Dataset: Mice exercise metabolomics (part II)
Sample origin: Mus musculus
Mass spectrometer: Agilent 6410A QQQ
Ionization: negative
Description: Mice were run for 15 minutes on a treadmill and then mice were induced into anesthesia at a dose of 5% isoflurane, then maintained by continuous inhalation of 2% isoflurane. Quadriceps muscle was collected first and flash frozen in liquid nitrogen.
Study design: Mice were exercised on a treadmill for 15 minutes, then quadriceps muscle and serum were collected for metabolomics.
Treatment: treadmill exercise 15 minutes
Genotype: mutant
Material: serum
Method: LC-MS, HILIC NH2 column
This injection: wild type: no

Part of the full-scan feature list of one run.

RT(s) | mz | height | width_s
965 | 207.081 | 4.2e3 | 11
966 | 133.025 | 1.0e5 | 8
966 | 137.038 | 5.3e4 | 8
966 | 115.014 | 2.2e4 | 9
966 | 119.029 | 1.4e4 | 8
966 | 71.023 | 4.0e3 | 10
967 | 586.103 | 5.7e3 | 8
973 | 96.977 | 5.9e3 | 8
974 | 606.079 | 1.2e4 | 8
974 | 302.952 | 5.7e3 | 8
975 | 229.018 | 4.1e4 | 6
976 | 247.048 | 7.8e3 | 6
976 | 357.096 | 6.9e3 | 14
977 | 265.046 | 1.9e4 | 5
978 | 255.239 | 4.0e3 | 8
979 | 175.050 | 7.1e3 | 8
980 | 171.070 | 1.3e4 | 5
980 | 172.961 | 6.2e3 | 6
981 | 980.017 | 5.5e4 | 380
981 | 565.053 | 9.2e3 | 10
981 | 805.987 | 7.4e3 | 74
984 | 306.087 | 4.8e3 | 6
986 | 154.951 | 4.0e3 | 12
987 | 322.056 | 1.9e4 | 6
987 | 247.053 | 8.8e3 | 6
987 | 175.055 | 7.6e3 | 6
991 | 955.972 | 2.1e4 | 408
992 | 249.039 | 4.1e3 | 15
994 | 360.988 | 5.5e3 | 8
995 | 323.032 | 6.5e4 | 8
995 | 396.964 | 5.8e3 | 7
995 | 232.929 | 5.6e3 | 11
996 | 172.961 | 7.2e3 | 8
998 | 346.059 | 8.6e4 | 7
998 | 361.078 | 4.2e4 | 7
998 | 419.991 | 6.8e3 | 8
998 | 384.015 | 6.5e3 | 7
998 | 360.076 | 5.7e3 | 8
1001 | 165.022 | 9.3e3 | 8
1003 | 121.032 | 8.2e3 | 8
1003 | 175.047 | 7.3e3 | 23
1006 | 207.073 | 4.5e3 | 26
1007 | 1187.171 | 6.3e3 | 6
1007 | 1187.268 | 5.3e3 | 8
1008 | 1078.914 | 7.9e3 | 9
1008 | 1190.765 | 4.0e3 | 15
1009 | 306.079 | 4.2e3 | 31
1009 | 1183.788 | 4.0e3 | 8
1010 | 1183.385 | 1.5e4 | 13
1012 | 1193.175 | 4.2e3 | 7
1022 | 78.961 | 6.7e3 | 49
1023 | 134.926 | 4.8e3 | 49
1032 | 216.930 | 1.1e4 | 40
1037 | 352.861 | 4.5e3 | 44
1038 | 232.904 | 3.5e4 | 40
1038 | 602.745 | 4.1e3 | 35
1039 | 96.971 | 1.4e4 | 40
1039 | 314.898 | 8.7e3 | 37
1039 | 450.839 | 4.7e3 | 39
1041 | 194.948 | 4.6e4 | 35
1041 | 330.881 | 3.1e4 | 33
1041 | 174.949 | 2.3e4 | 47
1041 | 428.856 | 1.4e4 | 31
1041 | 466.813 | 1.2e4 | 35
1042 | 236.904 | 1.2e4 | 38
1042 | 368.836 | 8.8e3 | 40
1043 | 176.938 | 3.9e4 | 35
1043 | 334.880 | 8.5e3 | 31
1043 | 700.721 | 4.4e3 | 30
1044 | 564.789 | 1.0e4 | 32
1044 | 214.894 | 7.3e3 | 41
1046 | 254.914 | 1.0e4 | 37
1047 | 452.806 | 4.1e3 | 34
1048 | 198.919 | 4.3e3 | 40
1048 | 255.235 | 4.0e3 | 127
1051 | 558.065 | 9.3e3 | 23
1053 | 611.146 | 5.6e4 | 7
1053 | 305.068 | 4.9e3 | 7
1054 | 649.102 | 6.7e3 | 7
1054 | 312.892 | 4.2e3 | 5
1054 | 252.924 | 4.1e3 | 20
1056 | 194.908 | 7.9e3 | 8
1056 | 306.078 | 6.0e3 | 13
1056 | 207.071 | 4.3e3 | 53
1057 | 362.053 | 4.8e4 | 8
1057 | 134.898 | 1.0e4 | 8
1058 | 587.309 | 1.2e4 | 7
1058 | 573.293 | 7.9e3 | 7
1058 | 559.276 | 4.3e3 | 6
1058 | 400.010 | 4.1e3 | 5
1059 | 601.325 | 1.4e4 | 8
1063 | 232.926 | 1.1e4 | 16
1063 | 154.947 | 4.3e3 | 19
1066 | 286.914 | 6.6e3 | 17
1067 | 208.937 | 8.9e3 | 18
1074 | 442.957 | 4.0e3 | 27
1075 | 482.974 | 7.6e3 | 24
1078 | 458.930 | 5.6e3 | 25
1079 | 422.967 | 7.6e3 | 22
1080 | 407.006 | 1.0e4 | 15
